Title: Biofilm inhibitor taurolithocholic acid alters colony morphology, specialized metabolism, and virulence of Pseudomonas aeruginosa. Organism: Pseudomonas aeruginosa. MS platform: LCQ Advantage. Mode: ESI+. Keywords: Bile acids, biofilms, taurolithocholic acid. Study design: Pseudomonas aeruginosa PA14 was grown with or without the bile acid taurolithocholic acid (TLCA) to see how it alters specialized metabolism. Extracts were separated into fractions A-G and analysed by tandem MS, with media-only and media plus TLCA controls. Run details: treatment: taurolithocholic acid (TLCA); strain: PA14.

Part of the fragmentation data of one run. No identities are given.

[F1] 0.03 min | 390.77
112.73 ; intensité 5
148.88 ; intensité 100
165.89 ; intensité 3
166.68 ; intensité 49
260.40 ; intensité 19
278.64 ; intensité 76

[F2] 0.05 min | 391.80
112.59 ; intensité 4
148.90 ; intensité 100
166.73 ; intensité 45
259.02 ; intensité 3
260.39 ; intensité 28
277.77 ; intensité 3
278.64 ; intensité 100
279.73 ; intensité 3

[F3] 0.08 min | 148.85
78.61 ; intensité 8
103.80 ; intensité 38
148.94 ; intensité 100

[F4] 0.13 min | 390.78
112.57 ; intensité 3
148.90 ; intensité 100
166.69 ; intensité 56
259.12 ; intensité 2
260.48 ; intensité 14
278.59 ; intensité 59

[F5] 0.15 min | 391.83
112.67 ; intensité 5
148.91 ; intensité 100
150.02 ; intensité 2
166.67 ; intensité 48
258.95 ; intensité 2
260.34 ; intensité 31
278.61 ; intensité 89

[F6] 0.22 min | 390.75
112.53 ; intensité 3
148.89 ; intensité 100
149.71 ; intensité 2
165.48 ; intensité 2
166.67 ; intensité 57
259.63 ; intensité 4
260.46 ; intensité 13
278.61 ; intensité 62

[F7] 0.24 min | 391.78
112.53 ; intensité 3
148.90 ; intensité 100
149.84 ; intensité 4
166.65 ; intensité 57
259.77 ; intensité 11
260.54 ; intensité 28
277.96 ; intensité 5
278.69 ; intensité 87
279.63 ; intensité 2

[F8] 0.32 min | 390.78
112.54 ; intensité 4
148.89 ; intensité 100
166.66 ; intensité 56
259.46 ; intensité 2
260.45 ; intensité 16
278.68 ; intensité 70

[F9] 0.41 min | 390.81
112.47 ; intensité 3
148.92 ; intensité 100
166.11 ; intensité 7
166.74 ; intensité 51
260.28 ; intensité 23
278.03 ; intensité 5
278.69 ; intensité 74

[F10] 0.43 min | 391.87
112.06 ; intensité 3
112.79 ; intensité 2
148.93 ; intensité 100
149.86 ; intensité 4
166.66 ; intensité 46
167.62 ; intensité 3
258.08 ; intensité 3
259.03 ; intensité 2
259.66 ; intensité 3
260.39 ; intensité 32
278.64 ; intensité 83
279.56 ; intensité 4

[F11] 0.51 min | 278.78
112.71 ; intensité 7
148.87 ; intensité 45
166.65 ; intensité 40
202.68 ; intensité 9
203.74 ; intensité 16
204.53 ; intensité 100

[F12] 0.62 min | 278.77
148.93 ; intensité 82
149.60 ; intensité 15
162.76 ; intensité 21
166.77 ; intensité 16
204.53 ; intensité 100
260.94 ; intensité 20
278.69 ; intensité 36

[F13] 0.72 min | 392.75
112.01 ; intensité 2
148.83 ; intensité 100
149.96 ; intensité 22
150.74 ; intensité 2
166.64 ; intensité 25
167.78 ; intensité 7
257.11 ; intensité 6
260.21 ; intensité 7
261.32 ; intensité 27
278.57 ; intensité 27
279.63 ; intensité 47
280.81 ; intensité 3

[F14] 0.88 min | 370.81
146.38 ; intensité 5
258.74 ; intensité 15
284.74 ; intensité 3
354.02 ; intensité 18
354.74 ; intensité 100

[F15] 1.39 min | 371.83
127.03 ; intensité 3
128.73 ; intensité 9
146.59 ; intensité 8
240.55 ; intensité 19
258.51 ; intensité 5
284.62 ; intensité 3
354.73 ; intensité 100
355.77 ; intensité 57
372.20 ; intensité 4

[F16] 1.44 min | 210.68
126.32 ; intensité 13
136.50 ; intensité 27
148.85 ; intensité 100
164.95 ; intensité 5
166.69 ; intensité 11
174.83 ; intensité 19
192.18 ; intensité 15
192.98 ; intensité 29
209.16 ; intensité 27

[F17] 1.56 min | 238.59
162.75 ; intensité 100
174.85 ; intensité 14
193.08 ; intensité 10
208.79 ; intensité 11
219.55 ; intensité 15
220.69 ; intensité 5

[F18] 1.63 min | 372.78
128.76 ; intensité 5
240.75 ; intensité 9
241.46 ; intensité 5
287.53 ; intensité 6
336.84 ; intensité 4
354.89 ; intensité 14
355.72 ; intensité 42
356.76 ; intensité 100

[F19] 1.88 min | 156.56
58.66 ; intensité 22
96.77 ; intensité 86
100.51 ; intensité 40
109.78 ; intensité 11
111.50 ; intensité 41
113.85 ; intensité 8
128.52 ; intensité 32
136.76 ; intensité 29
137.60 ; intensité 22
138.86 ; intensité 100

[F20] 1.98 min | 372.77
286.63 ; intensité 7
354.71 ; intensité 14
355.77 ; intensité 100
356.69 ; intensité 37

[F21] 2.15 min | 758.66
298.48 ; intensité 83
358.36 ; intensité 38
372.25 ; intensité 30
428.61 ; intensité 26
441.03 ; intensité 26
513.97 ; intensité 44
583.41 ; intensité 21
593.44 ; intensité 25
623.77 ; intensité 62
653.71 ; intensité 55
658.78 ; intensité 46
662.63 ; intensité 37
668.05 ; intensité 36
685.73 ; intensité 63
714.55 ; intensité 31
715.19 ; intensité 35
726.95 ; intensité 24
737.32 ; intensité 38
740.05 ; intensité 26
741.26 ; intensité 100
749.28 ; intensité 42
755.46 ; intensité 70

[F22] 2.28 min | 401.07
140.56 ; intensité 3
147.51 ; intensité 3
158.76 ; intensité 3
168.74 ; intensité 6
169.80 ; intensité 3
186.83 ; intensité 5
195.86 ; intensité 5
196.72 ; intensité 41
204.77 ; intensité 29
205.77 ; intensité 4
253.72 ; intensité 12
271.88 ; intensité 4
301.11 ; intensité 4
301.87 ; intensité 100
302.93 ; intensité 16
314.66 ; intensité 4
354.91 ; intensité 6
382.72 ; intensité 21
383.55 ; intensité 3
389.59 ; intensité 4
394.05 ; intensité 4
400.97 ; intensité 80

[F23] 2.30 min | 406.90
129.76 ; intensité 6
136.00 ; intensité 3
146.83 ; intensité 38
216.85 ; intensité 3
222.18 ; intensité 6
227.02 ; intensité 7
232.80 ; intensité 11
243.85 ; intensité 67
260.71 ; intensité 100
262.03 ; intensité 2
278.77 ; intensité 2
306.34 ; intensité 2
343.38 ; intensité 3
360.67 ; intensité 2
368.34 ; intensité 4
387.81 ; intensité 4
388.90 ; intensité 9
389.83 ; intensité 18
396.87 ; intensité 4
398.82 ; intensité 4
399.71 ; intensité 5
406.94 ; intensité 16

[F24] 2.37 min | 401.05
131.00 ; intensité 3
168.66 ; intensité 9
186.52 ; intensité 6
196.67 ; intensité 50
197.65 ; intensité 4
204.83 ; intensité 15
210.85 ; intensité 2
253.76 ; intensité 12
283.90 ; intensité 5
301.20 ; intensité 6
301.90 ; intensité 100
302.88 ; intensité 5
314.04 ; intensité 4
331.76 ; intensité 4
354.33 ; intensité 3
364.90 ; intensité 9
366.16 ; intensité 4
382.24 ; intensité 4
382.85 ; intensité 14
383.88 ; intensité 2
384.84 ; intensité 3
400.96 ; intensité 92

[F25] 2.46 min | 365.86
135.85 ; intensité 3
202.84 ; intensité 13
232.81 ; intensité 17
260.71 ; intensité 100
278.80 ; intensité 7
347.89 ; intensité 57
348.90 ; intensité 4

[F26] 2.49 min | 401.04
168.74 ; intensité 9
169.82 ; intensité 5
195.93 ; intensité 3
196.76 ; intensité 20
204.04 ; intensité 5
204.83 ; intensité 26
205.83 ; intensité 3
253.82 ; intensité 5
264.44 ; intensité 3
301.87 ; intensité 100
302.86 ; intensité 15
312.77 ; intensité 3
335.41 ; intensité 3
341.98 ; intensité 3
356.89 ; intensité 5
366.37 ; intensité 5
371.68 ; intensité 6
382.88 ; intensité 26
391.13 ; intensité 8
391.83 ; intensité 7
392.57 ; intensité 3
400.95 ; intensité 67

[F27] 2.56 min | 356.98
129.82 ; intensité 11
146.78 ; intensité 49
182.80 ; intensité 7
210.77 ; intensité 72
225.85 ; intensité 3
243.88 ; intensité 100
339.07 ; intensité 4
339.88 ; intensité 15
357.05 ; intensité 14

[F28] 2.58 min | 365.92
135.88 ; intensité 3
202.83 ; intensité 10
232.74 ; intensité 16
260.72 ; intensité 100
278.92 ; intensité 8
347.89 ; intensité 68
348.85 ; intensité 5

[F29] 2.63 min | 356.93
129.78 ; intensité 11
146.75 ; intensité 36
182.68 ; intensité 9
210.76 ; intensité 58
243.88 ; intensité 100
338.85 ; intensité 4
339.85 ; intensité 6
356.95 ; intensité 8

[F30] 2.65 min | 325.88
182.78 ; intensité 15
210.74 ; intensité 100
212.85 ; intensité 19

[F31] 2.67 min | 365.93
202.90 ; intensité 15
232.75 ; intensité 16
259.93 ; intensité 3
260.76 ; intensité 100
278.94 ; intensité 9
347.84 ; intensité 58
348.87 ; intensité 8
365.85 ; intensité 4

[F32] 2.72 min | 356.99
129.86 ; intensité 11
146.76 ; intensité 42
182.78 ; intensité 12
210.76 ; intensité 65
243.16 ; intensité 3
243.89 ; intensité 100
339.93 ; intensité 9
356.92 ; intensité 8

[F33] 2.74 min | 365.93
202.89 ; intensité 8
232.78 ; intensité 15
260.74 ; intensité 100
278.86 ; intensité 7
347.85 ; intensité 62
348.83 ; intensité 5
365.85 ; intensité 4

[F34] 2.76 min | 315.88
117.83 ; intensité 3
154.76 ; intensité 7
170.72 ; intensité 10
180.84 ; intensité 5
198.08 ; intensité 5
198.79 ; intensité 100
202.94 ; intensité 5
210.76 ; intensité 20
214.88 ; intensité 17
225.83 ; intensité 3
253.87 ; intensité 3
271.76 ; intensité 10
297.90 ; intensité 49
301.79 ; intensité 3
305.98 ; intensité 2
307.05 ; intensité 2
315.87 ; intensité 2

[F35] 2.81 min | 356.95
129.83 ; intensité 15
146.79 ; intensité 44
182.73 ; intensité 11
210.77 ; intensité 58
243.87 ; intensité 100
338.91 ; intensité 3
339.88 ; intensité 10
356.96 ; intensité 13

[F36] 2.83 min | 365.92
202.84 ; intensité 13
232.77 ; intensité 13
260.05 ; intensité 3
260.75 ; intensité 100
278.85 ; intensité 5
347.91 ; intensité 54
348.86 ; intensité 9
366.01 ; intensité 3

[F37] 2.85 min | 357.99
129.84 ; intensité 16
146.78 ; intensité 87
210.74 ; intensité 73
211.88 ; intensité 20
243.92 ; intensité 100
244.95 ; intensité 25
338.84 ; intensité 7
339.93 ; intensité 15
357.94 ; intensité 5

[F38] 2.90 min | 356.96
129.71 ; intensité 15
146.77 ; intensité 47
182.64 ; intensité 6
210.14 ; intensité 5
210.79 ; intensité 65
243.20 ; intensité 2
243.89 ; intensité 100
338.96 ; intensité 2
339.86 ; intensité 8
356.94 ; intensité 16

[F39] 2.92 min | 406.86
130.05 ; intensité 3
146.78 ; intensité 37
226.96 ; intensité 6
232.83 ; intensité 32
243.81 ; intensité 73
259.95 ; intensité 3
260.70 ; intensité 100
305.98 ; intensité 3
306.99 ; intensité 4
324.82 ; intensité 5
340.71 ; intensité 7
347.51 ; intensité 8
355.97 ; intensité 8
362.89 ; intensité 6
364.47 ; intensité 7
370.87 ; intensité 5
388.78 ; intensité 7
389.97 ; intensité 29
392.51 ; intensité 5
396.13 ; intensité 3
397.07 ; intensité 4
406.95 ; intensité 15

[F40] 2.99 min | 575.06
216.76 ; intensité 4
225.77 ; intensité 14
244.71 ; intensité 12
313.04 ; intensité 7
330.87 ; intensité 100
331.91 ; intensité 3
410.82 ; intensité 2
428.00 ; intensité 59
428.94 ; intensité 4
470.00 ; intensité 34
471.00 ; intensité 2
556.99 ; intensité 30
558.08 ; intensité 8
565.79 ; intensité 4
575.05 ; intensité 15

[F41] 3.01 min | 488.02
146.69 ; intensité 5
216.87 ; intensité 10
226.87 ; intensité 4
243.91 ; intensité 100
244.86 ; intensité 40
323.95 ; intensité 4
340.94 ; intensité 81
341.85 ; intensité 5
368.78 ; intensité 2
401.24 ; intensité 6
411.62 ; intensité 2
469.98 ; intensité 10
470.83 ; intensité 10
488.01 ; intensité 25

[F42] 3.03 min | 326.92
182.79 ; intensité 5
209.55 ; intensité 2
210.74 ; intensité 100
211.83 ; intensité 8
212.85 ; intensité 14

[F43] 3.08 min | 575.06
198.90 ; intensité 3
216.81 ; intensité 2
225.80 ; intensité 9
244.76 ; intensité 10
267.84 ; intensité 2
312.94 ; intensité 7
330.93 ; intensité 100
341.72 ; intensité 3
428.02 ; intensité 72
429.18 ; intensité 4
442.03 ; intensité 4
470.00 ; intensité 40
471.08 ; intensité 4
540.02 ; intensité 5
557.07 ; intensité 28
557.93 ; intensité 8
575.09 ; intensité 21

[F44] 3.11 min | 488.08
146.74 ; intensité 6
216.63 ; intensité 9
226.92 ; intensité 2
243.22 ; intensité 4
243.89 ; intensité 100
244.76 ; intensité 61
259.81 ; intensité 3
339.95 ; intensité 3
340.94 ; intensité 93
341.83 ; intensité 11
360.12 ; intensité 3
394.96 ; intensité 3
420.52 ; intensité 3
445.10 ; intensité 3
470.01 ; intensité 7
471.01 ; intensité 5
487.94 ; intensité 22

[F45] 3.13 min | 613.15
284.05 ; intensité 7
308.51 ; intensité 15
347.96 ; intensité 26
356.98 ; intensité 11
388.28 ; intensité 28
412.85 ; intensité 15
443.93 ; intensité 36
461.73 ; intensité 62
497.94 ; intensité 18
498.69 ; intensité 3
505.99 ; intensité 14
507.11 ; intensité 26
557.30 ; intensité 8
564.90 ; intensité 20
580.04 ; intensité 42
582.89 ; intensité 77
595.03 ; intensité 100
613.11 ; intensité 30

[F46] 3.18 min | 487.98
146.76 ; intensité 9
215.84 ; intensité 4
216.76 ; intensité 5
225.67 ; intensité 3
226.92 ; intensité 4
243.90 ; intensité 100
244.81 ; intensité 68
316.82 ; intensité 4
323.85 ; intensité 3
340.30 ; intensité 5
340.95 ; intensité 82
341.86 ; intensité 5
460.36 ; intensité 3
469.99 ; intensité 21
470.98 ; intensité 4
487.93 ; intensité 23

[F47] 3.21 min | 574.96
197.79 ; intensité 3
216.78 ; intensité 4
225.84 ; intensité 10
233.73 ; intensité 3
244.83 ; intensité 12
312.89 ; intensité 7
313.93 ; intensité 4
330.25 ; intensité 2
330.90 ; intensité 100
341.99 ; intensité 5
428.03 ; intensité 59
441.84 ; intensité 5
452.88 ; intensité 4
470.03 ; intensité 52
487.86 ; intensité 5
539.06 ; intensité 7
540.05 ; intensité 3
557.05 ; intensité 41
558.27 ; intensité 8
564.01 ; intensité 3
575.04 ; intensité 8

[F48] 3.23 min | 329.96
119.78 ; intensité 4
125.85 ; intensité 2
135.93 ; intensité 2
182.59 ; intensité 15
198.78 ; intensité 4
210.07 ; intensité 13
210.79 ; intensité 82
212.72 ; intensité 3
216.85 ; intensité 75
242.94 ; intensité 12
310.63 ; intensité 4
311.83 ; intensité 100
329.88 ; intensité 5

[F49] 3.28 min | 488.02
146.79 ; intensité 10
216.69 ; intensité 7
243.90 ; intensité 100
244.79 ; intensité 39
323.92 ; intensité 2
340.15 ; intensité 2
340.94 ; intensité 82
341.94 ; intensité 14
430.34 ; intensité 2
449.75 ; intensité 3
469.85 ; intensité 6
473.29 ; intensité 3
487.90 ; intensité 17

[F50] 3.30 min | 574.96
198.05 ; intensité 3
216.08 ; intensité 4
225.88 ; intensité 11
244.74 ; intensité 9
312.94 ; intensité 13
330.92 ; intensité 100
400.67 ; intensité 3
428.02 ; intensité 43
442.12 ; intensité 5
469.98 ; intensité 33
534.15 ; intensité 2
539.12 ; intensité 4
557.00 ; intensité 21
557.98 ; intensité 4
559.73 ; intensité 3
575.02 ; intensité 6

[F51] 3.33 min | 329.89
119.78 ; intensité 3
182.77 ; intensité 14
198.95 ; intensité 2
210.74 ; intensité 84
216.19 ; intensité 4
216.92 ; intensité 50
228.81 ; intensité 2
242.87 ; intensité 14
300.70 ; intensité 2
311.89 ; intensité 100

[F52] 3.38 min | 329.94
119.42 ; intensité 2
182.82 ; intensité 5
198.57 ; intensité 4
210.00 ; intensité 4
210.71 ; intensité 80
216.83 ; intensité 52
242.87 ; intensité 3
311.86 ; intensité 100
329.90 ; intensité 3

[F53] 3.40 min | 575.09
225.75 ; intensité 11
233.75 ; intensité 2
244.68 ; intensité 14
245.89 ; intensité 2
312.87 ; intensité 12
322.79 ; intensité 3
330.10 ; intensité 6
330.90 ; intensité 100
331.95 ; intensité 7
341.80 ; intensité 5
410.18 ; intensité 4
428.04 ; intensité 64
429.08 ; intensité 8
438.82 ; intensité 4
452.99 ; intensité 4
462.15 ; intensité 4
469.97 ; intensité 60
471.21 ; intensité 4
539.08 ; intensité 3
557.14 ; intensité 37
558.05 ; intensité 4
574.97 ; intensité 26

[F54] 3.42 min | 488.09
146.59 ; intensité 6
202.02 ; intensité 2
216.76 ; intensité 5
243.87 ; intensité 100
244.85 ; intensité 41
260.02 ; intensité 3
340.90 ; intensité 69
341.90 ; intensité 7
359.67 ; intensité 3
469.96 ; intensité 6
470.95 ; intensité 4
487.95 ; intensité 21

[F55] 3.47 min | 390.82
112.54 ; intensité 2
146.91 ; intensité 3
148.90 ; intensité 100
166.61 ; intensité 49
259.19 ; intensité 5
260.41 ; intensité 16
277.95 ; intensité 3
278.62 ; intensité 68

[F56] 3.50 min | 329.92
119.75 ; intensité 3
146.52 ; intensité 2
182.82 ; intensité 15
210.73 ; intensité 89
216.85 ; intensité 50
243.00 ; intensité 10
286.04 ; intensité 4
301.38 ; intensité 3
311.23 ; intensité 3
311.88 ; intensité 100
329.75 ; intensité 6

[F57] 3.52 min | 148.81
72.64 ; intensité 12
82.88 ; intensité 3
90.72 ; intensité 3
104.61 ; intensité 3
105.67 ; intensité 4
106.48 ; intensité 3
116.55 ; intensité 100
120.76 ; intensité 11
129.77 ; intensité 13
130.59 ; intensité 13
134.50 ; intensité 87
138.40 ; intensité 28
148.86 ; intensité 26

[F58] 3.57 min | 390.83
148.84 ; intensité 100
166.61 ; intensité 46
260.38 ; intensité 20
277.67 ; intensité 2
278.61 ; intensité 59
373.20 ; intensité 2

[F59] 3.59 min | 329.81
115.68 ; intensité 2
182.74 ; intensité 17
198.63 ; intensité 3
210.72 ; intensité 100
216.84 ; intensité 41
226.52 ; intensité 3
242.84 ; intensité 10
306.30 ; intensité 5
310.41 ; intensité 3
311.84 ; intensité 69

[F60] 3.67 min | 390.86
112.69 ; intensité 3
148.91 ; intensité 100
166.66 ; intensité 53
259.55 ; intensité 4
260.34 ; intensité 14
278.62 ; intensité 67
373.09 ; intensité 3
